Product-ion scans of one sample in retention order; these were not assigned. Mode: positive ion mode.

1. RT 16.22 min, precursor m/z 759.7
m/z = 298.5 503.7 502.7 299.5 428.8 429.8 741.5 504.7 300.5 358.4 280.8 282.7 359.4 430.8 267.8 355.9 295.9 297.7 282.1 266.7
RA = 100 76 62 43 41 39 21 20 18 12 12 10 10 7 7 7 7 6 5 4

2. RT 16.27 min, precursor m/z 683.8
m/z = 428.7 358.3 683.7 354.7
RA = 100 30 16 9

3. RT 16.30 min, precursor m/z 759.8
m/z = 503.7 298.5 502.8 299.6 429.7 358.5 428.8 504.7 297.8 741.5 280.8 359.4 360.4 266.7 725.5 354.7 269.0 758.0 430.6 282.7 284.6 282.0
RA = 100 95 44 38 34 22 21 15 15 14 7 7 7 7 6 6 5 5 5 5 4 4

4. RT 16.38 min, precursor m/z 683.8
m/z = 428.8 358.4 354.8 683.6 284.6
RA = 100 34 15 10 5

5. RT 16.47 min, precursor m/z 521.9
m/z = 409.6 395.5 521.9 351.2 333.5
RA = 100 38 16 9 5

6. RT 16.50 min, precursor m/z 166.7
m/z = 166.8 148.7 152.5 104.8 92.9 138.6 120.8 147.8 137.8
RA = 100 96 18 15 8 5 5 5 4

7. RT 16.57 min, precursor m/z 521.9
m/z = 409.6 395.6 521.8 333.4 351.0 331.8 297.4 283.3
RA = 100 54 19 8 7 5 4 4

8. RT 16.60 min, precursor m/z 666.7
m/z = 635.0 649.1 652.0 609.5 591.9 373.9 508.4 553.8
RA = 100 68 44 34 34 28 28 23

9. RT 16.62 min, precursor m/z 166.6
m/z = 166.8 148.6 104.7 152.6 120.9 149.6 147.9 130.6 138.9 151.9 92.8
RA = 100 56 13 13 12 9 7 5 5 4 3

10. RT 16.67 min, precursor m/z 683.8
m/z = 428.7 358.5 354.8 683.9 357.8
RA = 100 22 14 10 6

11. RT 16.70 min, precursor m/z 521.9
m/z = 409.6 395.5 521.8 351.2 297.5 333.7 408.7
RA = 100 52 14 13 8 5 5

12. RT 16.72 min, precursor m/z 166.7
m/z = 166.8 148.8 122.5 138.0 120.7 148.0 138.7 152.2 134.6 104.5 106.6 55.6 149.7 92.7
RA = 100 54 9 8 6 6 5 5 5 5 4 3 2 2

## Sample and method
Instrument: LCQ Advantage
Preparation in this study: Culture extracts fractionated into seven fractions (A-G), each run in triplicate; LC-MS/MS on an LCQ Advantage ion trap.
Sample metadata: run type: medium control; treatment: untreated
Project: Biofilm inhibitor taurolithocholic acid alters colony morphology, specialized metabolism, and virulence of Pseudomonas aeruginosa
Keywords: Bile acids, biofilms, taurolithocholic acid
